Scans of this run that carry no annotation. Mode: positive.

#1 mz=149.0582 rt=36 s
m/z 84.961  10%, 103.061  9%, 105.029  15%, 129.980  10%, 132.004  25%, 135.026  13%, 139.060  22%, 146.029  8%, 149.061  100%.

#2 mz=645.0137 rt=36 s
m/z 139.059  16%, 177.026  14%, 202.960  13%, 322.951  14%, 364.836  18%, 401.877  21%, 422.875  18%, 505.853  16%, 515.381  16%, 523.927  20%, 567.240  13%, 569.796  15%, 569.917  16%, 645.006  100%.

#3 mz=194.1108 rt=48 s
m/z 91.946  100%, 110.976  82%, 152.935  89%, 172.956  79%, 184.922  75%, 185.007  82%, 188.914  71%, 190.962  100%.

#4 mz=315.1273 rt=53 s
m/z 105.034  12%, 140.981  6%, 149.059  100%, 149.128  6%, 150.055  13%, 180.064  5%, 183.042  6%, 198.989  6%, 234.830  4%, 255.990  6%, 267.021  5%, 279.137  5%, 287.955  5%, 290.020  5%.

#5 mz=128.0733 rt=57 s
m/z 82.067  100%, 84.995  71%, 87.069  33%, 101.060  31%, 102.975  36%, 109.027  62%, 117.032  48%, 117.964  33%, 128.071  83%.

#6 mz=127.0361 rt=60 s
m/z 81.039  3%, 84.960  50%, 85.962  2%, 97.030  2%, 102.971  13%, 115.031  3%, 120.970  4%, 124.009  3%, 127.039  100%.

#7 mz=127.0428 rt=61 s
m/z 81.036  5%, 82.068  7%, 84.960  55%, 85.965  6%, 86.959  6%, 102.970  12%, 108.045  5%, 109.029  5%, 109.069  6%, 114.041  7%, 127.039  100%.

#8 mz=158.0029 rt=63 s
m/z 106.992  60%, 111.969  8%, 114.970  14%, 123.023  10%, 124.969  8%, 125.001  100%, 131.967  6%, 135.947  10%, 139.933  6%, 143.014  9%, 146.963  19%, 149.024  9%, 151.974  7%, 158.003  13%.

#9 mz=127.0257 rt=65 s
m/z 84.960  100%, 102.968  46%, 120.982  13%, 122.983  17%, 124.988  14%.

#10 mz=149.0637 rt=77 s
m/z 99.002  26%, 102.973  24%, 104.011  32%, 105.034  31%, 106.036  41%, 108.993  50%, 122.019  28%, 130.081  29%, 131.979  34%, 137.041  100%.

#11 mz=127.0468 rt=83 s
m/z 80.054  29%, 84.960  100%, 113.020  42%, 120.981  89%.

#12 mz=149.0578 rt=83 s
m/z 97.009  8%, 105.033  34%, 110.014  5%, 122.021  10%, 131.095  13%, 132.003  22%, 139.011  10%, 149.060  100%.

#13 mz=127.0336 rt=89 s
m/z 84.015  14%, 84.046  20%, 84.961  100%, 85.965  20%, 102.972  39%, 105.022  15%, 108.046  28%, 112.966  19%, 120.981  21%.

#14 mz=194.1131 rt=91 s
m/z 111.046  8%, 135.045  54%, 141.976  7%, 147.037  11%, 151.109  12%, 153.137  8%, 170.160  9%, 170.973  11%, 172.956  18%, 194.117  100%.

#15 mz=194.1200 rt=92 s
m/z 105.034  8%, 126.971  8%, 135.043  16%, 135.074  5%, 161.980  5%, 164.992  11%, 168.982  8%, 169.971  8%, 170.977  13%, 179.935  11%, 187.027  9%, 194.116  100%.

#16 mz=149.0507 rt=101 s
m/z 84.960  30%, 88.016  38%, 90.892  37%, 99.007  100%, 103.996  57%, 105.037  63%, 105.964  28%, 106.024  32%, 107.086  37%, 128.040  65%, 130.006  30%, 132.001  93%.

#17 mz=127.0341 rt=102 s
m/z 84.041  8%, 84.079  7%, 84.960  100%, 85.964  6%, 102.971  20%, 105.004  8%, 119.996  10%, 123.015  10%.

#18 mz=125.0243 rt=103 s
m/z 81.072  8%, 84.960  100%, 85.076  6%, 90.021  6%, 102.972  55%.

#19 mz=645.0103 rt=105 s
m/z 230.993  29%, 253.873  30%, 303.029  30%, 347.684  30%, 385.137  31%, 432.202  51%, 469.050  31%, 477.568  46%, 513.832  46%, 518.265  39%, 544.978  31%, 548.273  30%, 598.995  31%, 645.012  100%.

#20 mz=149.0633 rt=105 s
m/z 105.034  5%, 114.046  9%, 132.002  7%, 145.010  7%, 149.060  100%.

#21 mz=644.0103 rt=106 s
m/z 158.996  7%, 285.993  6%, 306.930  9%, 381.000  8%, 431.028  6%, 462.487  8%, 497.994  8%, 531.823  7%, 538.052  7%, 558.902  9%, 563.576  9%, 585.606  10%, 604.857  8%, 644.016  100%.

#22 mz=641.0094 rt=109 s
m/z 308.920  75%, 335.891  100%, 340.876  62%, 348.164  70%, 351.376  62%, 358.249  88%, 385.927  65%, 467.220  90%, 505.520  62%, 506.903  92%, 550.933  75%, 592.125  65%, 602.003  92%, 621.892  83%.

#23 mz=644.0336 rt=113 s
m/z 274.927  53%, 334.287  63%, 401.007  100%, 415.008  79%, 415.326  58%, 462.831  51%, 498.945  49%, 499.031  51%, 525.739  51%, 556.211  70%, 574.816  60%, 580.172  74%, 602.050  67%, 621.100  49%.

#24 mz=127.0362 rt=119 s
m/z 84.046  6%, 84.943  5%, 84.961  41%, 102.969  13%, 108.047  7%, 109.026  16%, 113.020  8%, 127.039  100%.

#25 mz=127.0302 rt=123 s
m/z 82.065  15%, 84.960  100%, 97.031  18%, 102.971  61%.

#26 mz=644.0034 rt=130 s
m/z 83.022  5%, 242.075  4%, 290.961  5%, 299.847  5%, 337.919  4%, 363.905  8%, 383.383  4%, 429.170  6%, 439.919  5%, 453.191  4%, 457.037  4%, 533.448  6%, 602.024  10%, 644.011  100%.

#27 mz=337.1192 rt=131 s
m/z 162.988  40%, 205.016  42%, 212.931  50%, 230.972  40%, 240.970  65%, 270.164  58%, 270.967  58%, 280.949  65%, 288.893  42%, 296.851  54%, 296.916  50%, 298.943  48%, 313.968  100%, 334.876  42%.

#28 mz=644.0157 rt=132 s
m/z 245.151  5%, 267.951  9%, 356.807  5%, 433.876  5%, 450.547  7%, 458.930  5%, 528.331  5%, 528.987  5%, 536.236  6%, 541.865  6%, 583.164  5%, 598.907  6%, 640.999  12%, 644.008  100%.

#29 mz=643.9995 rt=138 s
m/z 226.960  74%, 270.105  86%, 298.863  79%, 326.824  79%, 421.008  79%, 421.780  100%, 426.915  76%, 431.790  83%, 456.675  69%, 496.345  71%, 525.146  64%, 541.273  74%, 577.812  71%, 622.027  88%.

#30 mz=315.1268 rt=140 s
m/z 105.035  13%, 125.033  6%, 149.059  100%, 179.028  6%, 191.042  7%, 192.962  7%, 217.010  8%, 222.015  8%, 253.065  8%, 263.081  9%, 267.020  7%, 284.950  10%, 290.892  8%, 291.019  14%.

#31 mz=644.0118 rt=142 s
m/z 256.967  7%, 358.915  6%, 394.919  8%, 396.885  11%, 422.973  6%, 429.844  5%, 440.831  6%, 530.694  6%, 534.167  6%, 539.020  7%, 540.923  6%, 556.566  8%, 606.903  6%, 644.015  100%.

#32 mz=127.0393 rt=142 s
m/z 82.066  6%, 83.051  6%, 84.959  38%, 102.972  29%, 108.041  7%, 120.981  8%, 127.041  100%.

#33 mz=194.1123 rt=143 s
m/z 98.014  8%, 119.949  7%, 124.966  8%, 133.028  8%, 134.998  8%, 135.016  8%, 135.045  13%, 153.028  7%, 161.022  11%, 168.970  7%, 171.066  7%, 177.016  7%, 182.027  9%, 194.116  100%.

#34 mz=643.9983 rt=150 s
m/z 232.928  7%, 329.822  11%, 337.204  9%, 424.442  7%, 447.937  9%, 518.035  6%, 523.005  7%, 542.524  7%, 548.341  7%, 548.653  9%, 549.673  9%, 570.762  7%, 602.041  10%, 644.008  100%.

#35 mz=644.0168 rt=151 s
m/z 127.032  8%, 213.095  8%, 288.912  10%, 298.946  8%, 332.859  7%, 332.932  7%, 390.994  9%, 411.989  7%, 451.780  8%, 454.147  8%, 461.542  8%, 540.421  8%, 615.336  9%, 644.011  100%.

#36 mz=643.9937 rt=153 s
m/z 200.882  61%, 282.110  64%, 319.887  64%, 332.936  75%, 335.045  100%, 354.887  81%, 373.908  67%, 387.738  92%, 402.934  67%, 445.703  92%, 471.981  72%, 540.920  92%, 546.003  94%, 602.029  72%.

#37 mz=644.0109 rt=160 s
m/z 292.180  11%, 377.411  8%, 382.954  10%, 383.896  10%, 428.242  11%, 432.009  8%, 441.922  8%, 455.890  8%, 467.368  11%, 477.879  11%, 479.853  9%, 585.411  10%, 602.006  11%, 644.017  100%.

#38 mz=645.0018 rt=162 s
m/z 248.122  48%, 251.078  52%, 333.345  62%, 339.897  57%, 342.084  55%, 359.921  50%, 454.832  61%, 494.513  62%, 496.454  59%, 569.010  52%, 577.906  100%, 586.740  50%, 642.018  71%, 645.008  84%.

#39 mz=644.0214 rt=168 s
m/z 191.957  64%, 299.291  55%, 304.124  66%, 322.838  64%, 382.246  55%, 398.375  77%, 406.789  62%, 439.391  62%, 546.356  98%, 559.391  100%, 561.396  62%, 562.035  74%, 602.023  85%, 641.507  72%.

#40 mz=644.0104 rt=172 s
m/z 222.954  10%, 270.153  9%, 308.938  10%, 349.915  10%, 427.106  8%, 427.477  10%, 484.963  11%, 501.359  10%, 534.584  8%, 584.723  10%, 586.730  10%, 587.665  8%, 622.050  12%, 644.011  100%.

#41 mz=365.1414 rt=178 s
m/z 153.022  54%, 175.135  61%, 193.042  74%, 256.956  54%, 265.953  53%, 306.981  60%, 319.003  70%, 325.095  49%, 340.911  60%, 347.143  47%, 357.188  44%, 359.250  70%, 363.190  100%, 363.268  47%.

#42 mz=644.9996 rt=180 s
m/z 123.116  76%, 301.886  64%, 328.931  100%, 346.104  76%, 348.971  64%, 370.817  62%, 461.305  74%, 463.427  67%, 478.926  76%, 514.566  76%, 550.539  71%, 588.433  81%, 609.600  62%, 643.285  62%.

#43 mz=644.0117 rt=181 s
m/z 311.944  10%, 330.172  9%, 363.961  11%, 375.818  10%, 380.972  8%, 409.147  8%, 453.986  9%, 465.353  11%, 465.826  10%, 506.801  14%, 515.920  8%, 599.731  9%, 641.020  13%, 644.012  100%.

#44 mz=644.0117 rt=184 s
m/z 246.968  8%, 295.155  7%, 335.953  7%, 411.904  7%, 510.951  9%, 538.016  8%, 554.059  6%, 565.074  7%, 574.552  12%, 596.805  7%, 598.453  7%, 617.980  6%, 641.021  7%, 644.008  100%.

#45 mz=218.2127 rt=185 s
m/z 77.007  8%, 97.010  10%, 105.033  16%, 114.947  9%, 131.059  7%, 134.044  11%, 160.002  10%, 164.971  9%, 166.949  9%, 184.960  7%, 195.047  19%, 206.035  8%, 215.034  11%, 218.211  100%.

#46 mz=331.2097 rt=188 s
m/z 149.038  8%, 149.062  54%, 150.061  6%, 181.895  7%, 203.037  7%, 241.062  7%, 250.934  5%, 263.017  6%, 264.111  6%, 323.040  6%, 326.906  6%, 329.153  8%, 329.193  21%, 331.211  100%.

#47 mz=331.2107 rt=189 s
m/z 149.060  31%, 165.056  4%, 185.061  5%, 189.966  5%, 208.905  4%, 229.096  5%, 244.194  4%, 245.968  5%, 263.932  6%, 306.959  4%, 316.006  7%, 326.175  6%, 329.197  25%, 331.207  100%.

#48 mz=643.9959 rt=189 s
m/z 192.909  62%, 287.113  62%, 317.921  64%, 337.105  67%, 377.873  67%, 386.964  100%, 396.342  64%, 439.000  74%, 478.744  64%, 513.426  71%, 524.936  74%, 544.852  67%, 590.853  71%, 602.020  86%.

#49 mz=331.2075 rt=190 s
m/z 80.951  2%, 133.061  3%, 149.061  11%, 251.044  3%, 255.167  2%, 275.070  2%, 280.310  3%, 281.092  3%, 285.964  4%, 308.950  2%, 320.024  4%, 320.885  3%, 329.187  5%, 331.210  100%.

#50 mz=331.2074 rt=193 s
m/z 98.987  4%, 149.059  23%, 150.063  7%, 150.188  4%, 165.031  4%, 194.168  5%, 195.029  4%, 240.023  4%, 276.692  6%, 277.933  5%, 283.091  5%, 329.205  12%, 329.256  5%, 331.210  100%.

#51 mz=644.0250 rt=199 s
m/z 119.051  61%, 227.103  65%, 247.941  61%, 285.889  57%, 340.849  67%, 383.170  65%, 412.305  69%, 457.072  55%, 536.933  100%, 580.330  69%, 594.910  59%, 619.526  69%, 622.016  78%, 641.501  63%.

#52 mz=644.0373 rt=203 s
m/z 271.989  78%, 284.953  94%, 348.374  57%, 385.016  57%, 398.088  59%, 406.021  72%, 410.766  78%, 427.348  54%, 518.926  100%, 564.493  57%, 584.427  54%, 598.910  57%, 604.732  52%, 637.985  63%.

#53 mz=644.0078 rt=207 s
m/z 220.846  6%, 362.879  7%, 379.078  7%, 402.402  7%, 427.768  8%, 442.341  7%, 446.470  7%, 464.796  7%, 479.062  7%, 506.722  7%, 572.022  8%, 584.326  7%, 598.989  7%, 644.014  100%.

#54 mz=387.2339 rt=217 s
m/z 115.078  16%, 214.959  11%, 218.896  12%, 230.989  17%, 273.970  16%, 288.972  12%, 303.181  13%, 307.898  12%, 318.918  13%, 319.065  14%, 331.984  13%, 347.109  13%, 377.004  16%, 387.234  100%.

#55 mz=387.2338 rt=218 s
m/z 98.054  8%, 174.071  10%, 258.113  9%, 262.006  9%, 262.943  11%, 276.004  8%, 285.896  9%, 302.007  10%, 303.171  18%, 317.995  9%, 356.239  8%, 364.018  9%, 364.958  9%, 387.236  100%.

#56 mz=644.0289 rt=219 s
m/z 136.065  81%, 148.044  72%, 150.894  72%, 153.106  64%, 240.137  81%, 245.936  94%, 314.692  100%, 317.035  89%, 375.976  72%, 387.017  67%, 397.998  69%, 516.130  89%, 556.801  72%, 561.961  75%.

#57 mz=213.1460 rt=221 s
m/z 113.098  9%, 114.950  8%, 115.051  5%, 131.932  7%, 143.996  6%, 153.002  5%, 164.002  6%, 172.956  9%, 173.014  10%, 177.983  8%, 190.062  9%, 202.947  6%, 209.981  5%, 213.147  100%.

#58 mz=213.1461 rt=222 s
m/z 84.961  19%, 116.069  9%, 125.986  7%, 137.054  8%, 143.994  19%, 144.978  9%, 149.939  8%, 150.908  6%, 182.996  7%, 190.978  14%, 198.117  11%, 202.116  6%, 209.034  10%, 213.144  100%.

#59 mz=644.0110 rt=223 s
m/z 133.973  8%, 164.999  10%, 192.036  7%, 199.062  7%, 257.044  8%, 332.954  7%, 384.957  9%, 491.444  7%, 506.387  10%, 557.030  8%, 597.175  7%, 606.788  8%, 640.928  8%, 644.008  100%.

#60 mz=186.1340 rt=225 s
m/z 126.955  8%, 144.854  6%, 145.106  35%, 162.005  9%, 163.005  10%, 163.040  11%, 163.115  100%, 165.112  8%, 168.156  9%, 177.009  7%, 180.015  13%, 180.999  11%, 181.124  39%, 186.132  17%.

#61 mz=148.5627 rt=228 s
m/z 77.040  100%, 88.023  76%, 97.992  76%, 99.006  76%, 102.012  71%, 108.988  91%, 122.024  82%, 124.008  62%, 126.999  79%, 130.009  56%, 130.087  59%, 131.931  47%, 132.002  74%.

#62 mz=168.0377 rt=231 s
m/z 82.021  9%, 83.086  7%, 84.961  100%, 90.981  5%, 102.969  9%, 120.979  10%, 126.087  5%, 128.985  5%, 136.049  6%, 140.949  6%, 141.067  7%, 143.997  28%, 162.005  14%, 166.058  7%.

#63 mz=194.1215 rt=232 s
m/z 95.087  12%, 100.992  13%, 135.043  100%, 142.963  13%, 147.007  11%, 172.953  14%, 173.961  16%, 173.989  11%, 175.032  12%, 188.924  20%.

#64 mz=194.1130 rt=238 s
m/z 79.056  13%, 97.992  13%, 125.990  29%, 134.042  18%, 135.043  100%, 138.012  17%, 145.036  18%, 155.971  18%, 169.992  18%, 170.964  19%, 176.143  11%.

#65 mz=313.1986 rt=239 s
m/z 97.066  8%, 99.045  9%, 105.033  11%, 149.059  100%, 168.001  11%, 218.123  7%, 251.869  7%, 263.826  9%, 264.031  8%, 279.167  7%, 282.996  7%, 289.134  8%, 311.268  8%, 313.197  55%.

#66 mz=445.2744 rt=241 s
m/z 126.947  7%, 131.005  7%, 142.947  8%, 199.020  7%, 237.997  9%, 248.959  8%, 259.034  7%, 323.071  8%, 345.204  10%, 348.124  7%, 370.652  9%, 399.072  8%, 415.066  8%, 445.279  100%.

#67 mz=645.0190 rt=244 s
m/z 215.031  62%, 216.161  73%, 244.886  84%, 348.814  62%, 419.030  68%, 423.795  65%, 445.003  62%, 499.044  68%, 505.727  78%, 526.885  100%, 529.361  76%, 544.782  73%, 622.040  92%, 627.017  76%.

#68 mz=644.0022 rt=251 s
m/z 233.072  67%, 239.972  67%, 260.892  59%, 312.203  72%, 415.084  85%, 465.946  72%, 495.326  67%, 499.414  87%, 518.008  67%, 576.077  92%, 593.368  62%, 606.918  100%, 620.987  67%, 640.999  77%.

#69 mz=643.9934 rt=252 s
m/z 96.093  63%, 188.988  73%, 216.999  71%, 239.101  76%, 254.142  100%, 265.169  68%, 290.074  68%, 315.046  83%, 455.939  61%, 503.516  71%, 525.153  61%, 561.954  63%, 604.013  88%, 625.053  78%.

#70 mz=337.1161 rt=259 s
m/z 112.924  67%, 117.069  59%, 117.994  52%, 161.133  63%, 162.060  57%, 199.002  61%, 204.966  100%, 232.940  52%, 256.983  72%, 270.959  83%, 284.120  59%, 319.154  57%, 319.280  63%, 330.112  54%.

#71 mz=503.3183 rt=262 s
m/z 201.012  5%, 291.959  9%, 335.177  7%, 347.062  6%, 352.990  6%, 362.852  6%, 373.877  5%, 409.238  7%, 441.969  5%, 458.860  7%, 479.887  6%, 482.528  8%, 501.268  6%, 503.319  100%.

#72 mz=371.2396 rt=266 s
m/z 87.028  6%, 175.010  8%, 195.216  9%, 244.251  6%, 247.933  8%, 259.012  6%, 279.947  7%, 298.000  9%, 330.082  7%, 347.984  6%, 349.005  8%, 357.982  7%, 360.003  8%, 371.243  100%.

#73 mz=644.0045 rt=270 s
m/z 103.059  100%, 411.870  81%, 412.928  61%, 467.978  63%, 472.893  50%, 518.475  77%, 530.964  50%, 559.452  54%, 570.920  79%, 582.082  61%, 584.008  58%, 599.319  65%, 613.946  60%, 616.148  79%.

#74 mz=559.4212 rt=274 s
m/z 117.092  100%, 119.052  29%, 175.130  26%, 228.035  26%, 291.198  27%, 309.238  34%, 337.102  34%, 432.961  26%, 487.938  27%, 490.010  34%, 541.392  62%, 542.399  35%, 545.292  26%, 559.429  48%.

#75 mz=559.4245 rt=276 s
m/z 117.089  100%, 135.010  32%, 175.133  97%, 179.070  30%, 230.929  30%, 286.097  41%, 295.145  35%, 313.282  32%, 366.890  40%, 372.902  32%, 389.924  32%, 541.402  82%, 541.439  40%, 542.400  46%.

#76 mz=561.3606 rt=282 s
m/z 243.050  6%, 269.994  8%, 289.929  7%, 315.384  6%, 339.659  7%, 364.671  8%, 430.945  6%, 463.264  6%, 467.494  8%, 471.006  6%, 482.695  8%, 511.007  8%, 519.486  6%, 561.362  100%.

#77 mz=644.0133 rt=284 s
m/z 244.875  11%, 315.822  9%, 413.036  9%, 501.740  9%, 539.404  9%, 553.571  14%, 562.748  9%, 583.023  9%, 587.878  12%, 591.379  10%, 602.017  15%, 617.025  13%, 642.000  10%, 644.015  100%.

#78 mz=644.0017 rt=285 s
m/z 153.000  12%, 177.107  9%, 223.139  9%, 460.026  12%, 477.171  14%, 529.299  11%, 546.047  9%, 547.596  10%, 555.366  10%, 600.001  11%, 604.734  12%, 611.944  10%, 641.006  18%, 644.010  100%.

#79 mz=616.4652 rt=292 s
m/z 185.949  34%, 212.917  44%, 241.942  59%, 243.944  46%, 245.935  92%, 248.914  57%, 254.926  44%, 287.945  34%, 288.930  34%, 331.952  51%, 475.997  100%, 540.011  48%, 558.013  36%, 599.425  48%.

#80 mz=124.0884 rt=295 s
m/z 84.045  7%, 84.957  5%, 113.960  5%, 124.088  100%.

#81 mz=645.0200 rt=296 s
m/z 133.063  47%, 282.929  47%, 368.985  59%, 398.835  61%, 420.981  45%, 485.280  47%, 496.967  78%, 532.604  57%, 533.008  57%, 554.985  55%, 568.858  57%, 581.712  55%, 642.101  65%, 645.020  100%.

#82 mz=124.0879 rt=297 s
m/z 84.959  5%, 109.007  6%, 113.969  9%, 124.088  100%.

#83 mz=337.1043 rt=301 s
m/z 151.080  2%, 153.975  3%, 231.100  5%, 249.970  3%, 254.039  3%, 275.184  2%, 277.132  2%, 282.956  3%, 292.044  3%, 296.916  3%, 324.026  3%, 331.216  3%, 335.178  3%, 337.103  100%.

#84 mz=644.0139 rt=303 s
m/z 136.922  9%, 213.979  9%, 240.951  9%, 286.908  9%, 346.973  10%, 380.837  9%, 398.830  9%, 433.431  11%, 498.122  11%, 516.621  9%, 555.020  11%, 556.977  9%, 574.309  9%, 644.008  100%.

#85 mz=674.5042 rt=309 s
m/z 117.088  27%, 175.134  35%, 184.993  27%, 233.175  42%, 369.351  24%, 370.809  28%, 377.144  29%, 438.949  26%, 519.580  37%, 567.005  23%, 569.420  31%, 657.447  32%, 672.351  39%, 674.507  100%.

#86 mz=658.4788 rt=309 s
m/z 117.091  100%, 118.094  18%, 173.115  9%, 175.103  12%, 175.134  86%, 233.174  27%, 349.255  14%, 367.065  10%, 384.924  10%, 404.219  11%, 605.220  9%, 608.598  10%, 641.008  10%, 649.452  10%.

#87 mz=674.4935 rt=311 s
m/z 117.085  19%, 123.027  23%, 213.042  17%, 233.182  18%, 348.960  24%, 405.020  21%, 455.085  17%, 500.750  17%, 529.532  21%, 531.498  23%, 544.314  18%, 671.013  18%, 671.378  19%, 674.501  100%.

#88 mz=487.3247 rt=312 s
m/z 77.020  6%, 86.098  6%, 136.010  5%, 181.105  5%, 195.030  5%, 292.154  6%, 356.868  5%, 432.516  6%, 440.510  7%, 442.432  7%, 444.002  10%, 467.271  5%, 480.200  5%, 487.323  100%.

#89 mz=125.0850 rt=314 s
m/z 84.960  100%, 107.061  25%, 115.968  21%.

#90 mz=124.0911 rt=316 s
m/z 83.060  9%, 102.972  4%, 122.015  6%, 124.088  100%.

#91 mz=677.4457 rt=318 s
m/z 105.038  7%, 177.117  6%, 214.881  6%, 227.062  7%, 234.901  5%, 320.985  5%, 473.722  6%, 564.856  9%, 580.080  7%, 614.905  7%, 619.921  6%, 643.169  6%, 651.029  7%, 677.441  100%.

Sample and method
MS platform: impact
Method: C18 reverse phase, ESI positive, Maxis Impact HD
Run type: blank
Data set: Malawi Legume Study
Repository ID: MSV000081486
